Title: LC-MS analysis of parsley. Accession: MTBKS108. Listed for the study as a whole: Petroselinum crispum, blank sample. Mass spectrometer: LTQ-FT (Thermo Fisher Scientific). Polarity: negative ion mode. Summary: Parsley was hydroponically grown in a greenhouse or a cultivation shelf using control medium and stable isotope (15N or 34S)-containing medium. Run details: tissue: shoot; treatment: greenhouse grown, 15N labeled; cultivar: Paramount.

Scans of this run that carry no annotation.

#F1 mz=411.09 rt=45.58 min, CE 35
<mzs>151.93 161.13 241.90 323.31 325.49 338.01 367.02 393.10</mzs>
<intensities>43 59 49 105 54 36 999 95</intensities>

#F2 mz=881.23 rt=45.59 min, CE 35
<mzs>285.22 349.24 373.14 399.23 417.14 481.25 587.43 685.75 701.51 705.33 719.30 737.15 749.38 761.26</mzs>
<intensities>67 174 109 618 425 999 65 81 70 144 97 69 154 111</intensities>

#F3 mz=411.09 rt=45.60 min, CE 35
<mzs>162.98 281.33 367.21</mzs>
<intensities>18 13 999</intensities>

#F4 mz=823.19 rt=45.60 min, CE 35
<mzs>455.41 463.24 516.09 539.25 629.40 647.58 661.16 668.38 715.35 717.62 779.49 787.34 791.26 805.43</mzs>
<intensities>175 442 205 600 177 999 378 337 326 175 496 460 310 482</intensities>

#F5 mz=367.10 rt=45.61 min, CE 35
<mzs>116.99 118.99 163.10</mzs>
<intensities>27 999 776</intensities>

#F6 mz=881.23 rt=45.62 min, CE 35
<mzs>267.18 349.34 399.26 417.39 473.44 480.20 481.25 705.68 749.39 792.95 837.52 845.31 851.27 862.39</mzs>
<intensities>73 164 623 412 59 45 999 50 790 59 55 126 64 55</intensities>

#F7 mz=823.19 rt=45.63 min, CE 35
<mzs>361.17 417.24 417.95 485.30 602.27 643.36 647.59 763.14 772.91 791.38 804.26 805.44</mzs>
<intensities>176 716 772 193 266 212 785 354 230 356 303 999</intensities>

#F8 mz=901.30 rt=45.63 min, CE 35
<mzs>632.56 663.48 664.10 683.40 703.20 725.15 765.69 778.41 811.50 814.80 815.52 857.49 882.33 883.33</mzs>
<intensities>71 50 100 298 49 126 83 75 62 53 49 270 79 999</intensities>

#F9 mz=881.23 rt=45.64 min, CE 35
<mzs>269.17 399.18 400.42 418.22 441.18 481.08 520.18 750.57 796.77</mzs>
<intensities>194 719 267 352 222 999 388 330 208</intensities>

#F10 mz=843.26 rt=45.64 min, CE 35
<mzs>251.89 343.48 505.51 506.49 650.33 665.71 666.66 667.46 681.44 783.45 807.27 813.37 825.47 826.31</mzs>
<intensities>40 63 86 57 53 75 51 238 50 166 63 130 999 166</intensities>

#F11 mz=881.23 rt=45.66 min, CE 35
<mzs>399.03 480.33 481.44 749.58 750.51 777.57 851.30 863.43</mzs>
<intensities>999 571 318 691 709 455 914 409</intensities>

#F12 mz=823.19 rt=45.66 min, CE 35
<mzs>390.49 410.88 430.38 641.67 643.34 647.66 804.49 805.40</mzs>
<intensities>241 168 154 771 169 155 257 999</intensities>

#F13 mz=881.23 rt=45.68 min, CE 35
<mzs>399.11 750.15 863.80</mzs>
<intensities>999 834 613</intensities>

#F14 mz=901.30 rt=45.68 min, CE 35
<mzs>359.41 430.23 503.23 563.19 647.63 665.50 677.33 721.78 725.00 781.70 797.17 841.34 857.69 883.26</mzs>
<intensities>116 149 269 101 204 108 193 74 60 108 164 122 197 999</intensities>

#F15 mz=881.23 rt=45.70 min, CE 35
<mzs>399.17 400.51 482.41 677.22</mzs>
<intensities>999 334 570 280</intensities>

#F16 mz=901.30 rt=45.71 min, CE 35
<mzs>521.61 665.65 683.57 883.25 883.99</mzs>
<intensities>519 313 339 999 810</intensities>

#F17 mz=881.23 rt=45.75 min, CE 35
<mzs>348.99 400.41 403.72 407.11 429.46 565.00 611.50 707.38 781.13 837.58 839.56 841.89 865.60</mzs>
<intensities>158 657 82 107 426 372 200 331 98 245 124 183 999</intensities>

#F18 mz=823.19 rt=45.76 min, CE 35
<mzs>478.15 699.21 720.02</mzs>
<intensities>832 999 549</intensities>

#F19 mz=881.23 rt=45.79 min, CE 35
<mzs>411.32 465.06 469.43 524.07 707.39 717.30 720.52 739.13 792.94 797.22 838.37 839.27 853.81 864.42</mzs>
<intensities>999 419 390 776 332 288 663 860 604 303 286 881 373 367</intensities>

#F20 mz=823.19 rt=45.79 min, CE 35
<mzs>419.16 648.31 787.17 805.50</mzs>
<intensities>753 445 999 918</intensities>

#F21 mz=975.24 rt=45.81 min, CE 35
<mzs>367.08 410.92 479.44 681.28 799.47 843.70 915.46 930.54 956.19 957.54</mzs>
<intensities>27 47 22 52 226 39 32 74 103 999</intensities>

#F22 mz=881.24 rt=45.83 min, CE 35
<mzs>465.21 617.28 659.30 663.64 665.55 686.03 701.55 707.33 753.42 763.28 767.73 791.47 807.37 865.42</mzs>
<intensities>281 227 602 497 305 131 361 117 222 121 353 299 113 999</intensities>

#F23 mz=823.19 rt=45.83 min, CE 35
<mzs>300.22 805.60</mzs>
<intensities>702 999</intensities>

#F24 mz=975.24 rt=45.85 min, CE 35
<mzs>367.04 410.86 625.23 637.51 639.36 779.57 799.16 800.07 873.29 895.73 913.51 930.70 931.74 957.39</mzs>
<intensities>167 85 62 133 33 72 425 49 49 35 47 39 33 999</intensities>

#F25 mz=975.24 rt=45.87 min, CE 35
<mzs>344.37 367.19 564.23 619.45 637.62 638.56 748.48 782.71 799.59 800.53 896.69 939.56 957.58 958.41</mzs>
<intensities>165 671 160 107 319 107 100 187 999 482 129 179 935 744</intensities>

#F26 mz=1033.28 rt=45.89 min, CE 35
<mzs>760.62</mzs>
<intensities>999</intensities>

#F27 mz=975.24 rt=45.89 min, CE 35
<mzs>367.29 411.14 479.39 593.56 651.57 667.91 781.12 799.22 843.58 930.77 939.46 945.40 956.80 957.48</mzs>
<intensities>519 203 134 132 165 125 217 560 271 577 281 147 460 999</intensities>

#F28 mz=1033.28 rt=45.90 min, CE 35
<mzs>999.58</mzs>
<intensities>999</intensities>

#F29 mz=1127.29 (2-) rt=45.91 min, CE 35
<mzs>431.25 457.17 563.15 898.20 1003.23</mzs>
<intensities>71 36 999 77 40</intensities>

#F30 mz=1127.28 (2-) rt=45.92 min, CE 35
<mzs>563.20 605.15 819.23 1079.08</mzs>
<intensities>999 44 17 18</intensities>

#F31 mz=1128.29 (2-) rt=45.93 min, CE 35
<mzs>563.17 564.23 647.26</mzs>
<intensities>999 597 223</intensities>

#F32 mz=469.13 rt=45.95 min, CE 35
<mzs>160.96 163.08 305.10 325.11 367.20 407.19</mzs>
<intensities>16 62 44 999 210 40</intensities>

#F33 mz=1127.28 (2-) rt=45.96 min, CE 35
<mzs>412.97 443.34 563.32 686.20 832.30 914.32</mzs>
<intensities>30 36 999 37 27 42</intensities>

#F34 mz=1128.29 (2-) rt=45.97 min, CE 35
<mzs>563.26 564.16 834.36 951.36 959.32</mzs>
<intensities>564 999 86 44 145</intensities>

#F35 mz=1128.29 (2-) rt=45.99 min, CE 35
<mzs>431.02 539.98 563.19 564.21 899.90 1067.18</mzs>
<intensities>97 30 999 272 175 136</intensities>

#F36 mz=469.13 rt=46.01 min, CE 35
<mzs>160.92 163.03 305.17 325.13 367.09 407.20</mzs>
<intensities>19 65 48 999 253 50</intensities>

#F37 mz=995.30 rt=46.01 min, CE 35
<mzs>587.34</mzs>
<intensities>999</intensities>

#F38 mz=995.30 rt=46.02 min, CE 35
<mzs>563.56 656.29</mzs>
<intensities>999 170</intensities>

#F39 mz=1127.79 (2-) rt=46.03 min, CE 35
<mzs>431.22 563.20</mzs>
<intensities>14 999</intensities>

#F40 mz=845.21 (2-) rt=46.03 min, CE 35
<mzs>344.39 345.41 507.47 665.45 667.74 668.50 669.46 683.41 765.40 783.28 785.51 809.47 826.38 827.39</mzs>
<intensities>42 65 255 83 91 98 251 47 63 156 44 67 406 999</intensities>

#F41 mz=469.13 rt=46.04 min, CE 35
<mzs>160.98 163.07 305.11 325.16 367.03 407.16</mzs>
<intensities>16 76 47 999 235 56</intensities>

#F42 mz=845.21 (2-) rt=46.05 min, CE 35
<mzs>507.26 508.58 665.52 666.54 669.47 683.32 727.60 747.76 764.88 783.40 785.41 809.35 827.32 828.43</mzs>
<intensities>86 38 160 31 298 81 30 31 28 71 61 45 999 148</intensities>

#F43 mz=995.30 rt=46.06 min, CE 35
<mzs>563.06</mzs>
<intensities>999</intensities>

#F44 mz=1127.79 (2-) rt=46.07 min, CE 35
<mzs>431.37 563.23</mzs>
<intensities>19 999</intensities>

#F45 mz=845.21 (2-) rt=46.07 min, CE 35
<mzs>505.45 506.43 507.39 665.28 667.76 668.37 669.41 683.26 784.47 785.44 809.33 814.58 826.43 827.44</mzs>
<intensities>117 55 67 132 63 337 360 56 57 73 43 73 886 999</intensities>

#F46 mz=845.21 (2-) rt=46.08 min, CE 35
<mzs>345.40 507.64 563.22 665.45 668.70 669.46 785.54 801.31 827.49 828.54 1126.66</mzs>
<intensities>13 13 999 13 13 31 12 21 139 26 789</intensities>

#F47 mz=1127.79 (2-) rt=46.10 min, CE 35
<mzs>431.25 563.20</mzs>
<intensities>18 999</intensities>

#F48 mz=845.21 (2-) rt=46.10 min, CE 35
<mzs>506.56 507.30 622.42 649.35 650.51 665.01 667.44 668.46 669.43 682.25 764.25 808.51 826.46 827.46</mzs>
<intensities>80 94 36 43 38 61 65 261 153 38 68 66 999 425</intensities>

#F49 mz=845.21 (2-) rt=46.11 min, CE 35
<mzs>269.16 507.39 563.18 667.41 669.45 670.39 683.34 785.59 801.23 809.44 827.42 828.54 1126.12 1126.77</mzs>
<intensities>18 25 999 10 34 14 14 11 23 13 186 17 123 723</intensities>

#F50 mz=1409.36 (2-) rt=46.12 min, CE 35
<mzs>901.45</mzs>
<intensities>999</intensities>

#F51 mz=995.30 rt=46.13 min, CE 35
<mzs>564.03</mzs>
<intensities>999</intensities>

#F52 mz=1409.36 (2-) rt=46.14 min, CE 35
<mzs>1391.05</mzs>
<intensities>999</intensities>

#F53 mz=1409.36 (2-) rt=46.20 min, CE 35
<mzs>846.44 1207.12 1360.12 1409.69</mzs>
<intensities>999 620 494 745</intensities>

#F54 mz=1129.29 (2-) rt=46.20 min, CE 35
<mzs>431.03 563.14 564.19 565.10</mzs>
<intensities>11 962 999 12</intensities>

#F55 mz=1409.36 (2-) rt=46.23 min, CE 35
<mzs>1090.59 1168.55</mzs>
<intensities>334 999</intensities>

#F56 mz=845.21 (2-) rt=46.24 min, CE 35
<mzs>507.36 508.25 563.27 564.20 669.39 670.40 765.78 783.72 785.62 809.53 827.35 828.50 1126.89 1127.81</mzs>
<intensities>78 76 329 215 496 239 48 49 77 52 999 399 194 401</intensities>

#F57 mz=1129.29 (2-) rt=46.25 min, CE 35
<mzs>431.35 432.25 563.23 564.20</mzs>
<intensities>18 16 999 945</intensities>

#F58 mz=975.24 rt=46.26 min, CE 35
<mzs>553.26 637.35 665.45 666.52 797.31 798.35 799.38 837.50 842.79 843.77 913.63 939.82 956.36 957.36</mzs>
<intensities>74 95 88 83 72 80 652 228 196 185 143 125 586 999</intensities>

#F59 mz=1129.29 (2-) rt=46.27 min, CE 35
<mzs>432.26 443.15 563.18 564.16 565.27 659.29 952.63 953.43 1066.17 1085.22 1093.20</mzs>
<intensities>22 20 999 999 19 15 15 16 13 13 13</intensities>

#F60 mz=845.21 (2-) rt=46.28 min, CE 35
<mzs>507.61 563.16 564.25 651.65 669.39 670.45 683.28 783.35 785.37 809.43 827.43 828.38 1126.64 1127.79</mzs>
<intensities>106 469 249 46 346 110 51 102 64 62 999 229 188 478</intensities>

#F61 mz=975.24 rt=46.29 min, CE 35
<mzs>636.47 637.49 667.24 763.30 781.55 799.21 843.36 895.56 912.32 913.52 939.37 945.95 956.54 957.53</mzs>
<intensities>45 112 101 58 64 745 128 84 109 68 164 55 659 999</intensities>

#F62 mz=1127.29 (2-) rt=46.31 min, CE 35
<mzs>563.28 629.33 792.47 793.32 951.22 957.21 973.59 1109.69</mzs>
<intensities>999 32 95 61 43 290 37 61</intensities>

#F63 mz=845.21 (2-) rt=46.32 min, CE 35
<mzs>507.46 563.21 564.22 668.78 669.53 670.52 682.91 765.58 783.47 801.21 827.35 828.43 1126.65 1127.76</mzs>
<intensities>157 648 183 75 386 117 58 49 54 52 999 298 320 563</intensities>

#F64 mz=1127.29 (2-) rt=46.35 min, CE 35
<mzs>563.17 675.56 698.28 851.73 875.49 950.53 965.32 1109.50 1350.98</mzs>
<intensities>999 57 26 26 34 16 31 44 34</intensities>

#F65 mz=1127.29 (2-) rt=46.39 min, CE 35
<mzs>431.26 539.35 545.32 563.26 659.12 770.46 839.21 875.99 951.85 965.43 976.52 1066.45 1091.12 1127.31</mzs>
<intensities>22 26 37 999 71 18 50 18 40 15 24 25 48 22</intensities>

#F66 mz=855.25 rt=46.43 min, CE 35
<mzs>382.69 383.38 457.13 675.22 679.16 693.32 707.27 737.11 767.21 793.16 795.29 811.00 825.21 837.24</mzs>
<intensities>307 207 295 246 900 999 163 331 694 247 700 728 168 391</intensities>

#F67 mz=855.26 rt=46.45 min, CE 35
<mzs>383.15 675.34 678.59 679.33 693.34 707.35 725.43 737.21 765.96 767.29 795.43 811.35 836.70 837.45</mzs>
<intensities>469 225 166 384 464 174 206 159 159 999 641 411 197 300</intensities>

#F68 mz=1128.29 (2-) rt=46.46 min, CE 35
<mzs>486.19 563.03 564.25 696.33 704.31 851.95 853.83 952.05 967.31 1008.09 1084.14 1108.29 1110.52 1752.20</mzs>
<intensities>84 845 999 315 117 183 83 96 321 103 218 184 183 89</intensities>

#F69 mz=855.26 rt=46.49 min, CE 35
<mzs>383.03 563.15 675.30 679.24 693.33 707.38 735.19 737.29 767.36 795.34 810.42 811.31 823.17 837.30</mzs>
<intensities>289 116 201 656 465 189 134 214 999 458 111 517 130 239</intensities>

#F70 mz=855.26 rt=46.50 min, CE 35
<mzs>389.12 517.33 676.21 679.17 679.95 680.56 693.92 736.40 738.16 783.81 795.22 812.07 826.47 838.42</mzs>
<intensities>346 283 746 345 457 413 708 754 478 493 334 999 325 530</intensities>

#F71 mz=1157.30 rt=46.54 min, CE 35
<mzs>563.30 593.19 623.44 626.44 752.61 864.23 947.30 963.62 1061.40 1113.81 1125.45 1139.17</mzs>
<intensities>999 365 38 51 27 98 19 20 40 61 96 188</intensities>

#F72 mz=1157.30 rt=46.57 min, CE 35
<mzs>399.53 461.43 563.23 593.26 681.70 783.10 1006.59 1037.42 1097.33 1113.33 1139.28</mzs>
<intensities>91 20 999 155 14 31 22 30 53 90 71</intensities>

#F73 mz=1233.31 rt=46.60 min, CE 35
<mzs>503.33 633.11 1012.27 1029.07 1056.20 1180.59 1213.24 1215.28</mzs>
<intensities>377 739 246 886 398 220 508 999</intensities>

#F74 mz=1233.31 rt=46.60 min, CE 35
<mzs>635.68 651.44 692.01 906.43 963.21 1054.41 1059.13 1214.75 1216.40</mzs>
<intensities>481 250 546 187 334 793 154 999 406</intensities>

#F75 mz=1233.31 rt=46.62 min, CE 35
<mzs>563.40 581.15 633.40 687.15 789.13 893.93 1057.22 1071.74 1125.83 1170.39 1213.25 1214.95 1215.65</mzs>
<intensities>268 442 239 605 238 166 180 999 803 166 122 519 612</intensities>

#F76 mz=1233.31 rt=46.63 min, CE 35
<mzs>537.04 601.13 1172.72 1215.52</mzs>
<intensities>530 999 535 433</intensities>

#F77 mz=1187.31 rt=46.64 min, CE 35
<mzs>442.27 545.87 553.34 576.73 591.62 593.16 595.11 892.22 917.58 961.62 1054.77 1143.32 1145.45 1158.57</mzs>
<intensities>101 37 42 20 29 999 36 23 32 17 21 54 17 25</intensities>

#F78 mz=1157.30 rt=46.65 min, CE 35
<mzs>446.93 563.34 593.32 643.36 981.63 1011.14 1025.36 1054.68 1067.32 1112.27 1113.68 1120.93 1127.73</mzs>
<intensities>57 999 460 103 67 53 104 53 139 57 202 41 112</intensities>

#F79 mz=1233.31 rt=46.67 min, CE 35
<mzs>710.22 1037.03 1213.23 1213.85 1215.09</mzs>
<intensities>858 485 530 580 999</intensities>

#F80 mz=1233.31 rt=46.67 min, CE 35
<mzs>582.00 590.39 744.38 932.33 940.24 992.30 1180.67 1190.54 1209.59</mzs>
<intensities>999 853 979 275 327 353 778 301 354</intensities>

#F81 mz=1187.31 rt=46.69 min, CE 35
<mzs>593.29 595.53 641.58 843.18 892.20 893.31 1055.58 1061.37 1068.04 1097.30 1143.59 1156.18 1169.57</mzs>
<intensities>999 21 28 37 40 94 71 26 35 28 22 40 16</intensities>

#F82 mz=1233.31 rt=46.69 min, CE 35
<mzs>587.32 603.43 1073.79 1115.02 1173.34 1187.44 1191.35 1216.51 1217.42</mzs>
<intensities>210 999 230 289 411 351 369 569 735</intensities>

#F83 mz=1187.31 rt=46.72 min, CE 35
<mzs>431.06 559.34 562.12 593.22 681.49 755.18 795.41 807.01 893.10 917.54 981.12 1011.13 1109.26 1168.45</mzs>
<intensities>43 51 81 999 49 40 32 37 97 108 100 48 62 42</intensities>

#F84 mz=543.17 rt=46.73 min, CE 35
<mzs>327.16 337.11 359.24 375.18 385.16 403.16 421.24 467.26 481.20 483.17 499.19 511.30 524.68 525.36</mzs>
<intensities>20 14 41 14 41 329 999 22 22 15 26 63 14 23</intensities>

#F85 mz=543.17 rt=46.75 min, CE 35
<mzs>327.13 337.12 359.23 375.24 377.06 385.19 403.23 421.14 467.27 481.15 483.30 499.22 511.10 525.23</mzs>
<intensities>23 12 38 22 24 43 295 999 31 20 20 39 67 40</intensities>

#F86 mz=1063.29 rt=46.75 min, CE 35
<mzs>468.51 489.10 507.29 543.23 585.54 651.50 829.43 886.48 887.49 901.26 977.48 1019.25 1033.48 1045.06</mzs>
<intensities>110 116 177 179 159 199 122 419 999 204 136 394 191 223</intensities>

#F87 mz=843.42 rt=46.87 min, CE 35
<mzs>343.35 505.39 663.65 665.33 666.62 667.50 763.30 781.43 783.34 799.14 807.39 813.48 824.49 825.39</mzs>
<intensities>42 180 28 332 40 309 52 65 44 31 36 81 91 999</intensities>

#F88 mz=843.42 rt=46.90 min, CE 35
<mzs>343.38 505.36 649.31 663.49 665.31 667.49 681.39 763.30 781.50 783.56 807.46 813.32 824.72 825.40</mzs>
<intensities>56 194 37 24 308 389 57 53 74 51 97 83 106 999</intensities>

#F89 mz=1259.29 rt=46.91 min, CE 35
<mzs>507.00 593.25 667.37 677.52 685.36 779.23 940.19 1128.93 1240.89 1241.68</mzs>
<intensities>582 999 579 180 361 237 452 271 204 198</intensities>

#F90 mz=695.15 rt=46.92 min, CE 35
<mzs>337.22 357.42 453.22 519.39 575.22 615.50 633.41 635.43 651.32 659.19 663.18 665.45 676.18 677.33</mzs>
<intensities>34 77 23 181 47 19 19 53 999 22 26 67 33 333</intensities>

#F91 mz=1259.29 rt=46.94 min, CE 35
<mzs>523.26 693.09 695.31 891.51 955.29 965.39 983.23 1082.18 1162.06 1241.90</mzs>
<intensities>821 620 640 681 568 428 999 354 640 496</intensities>
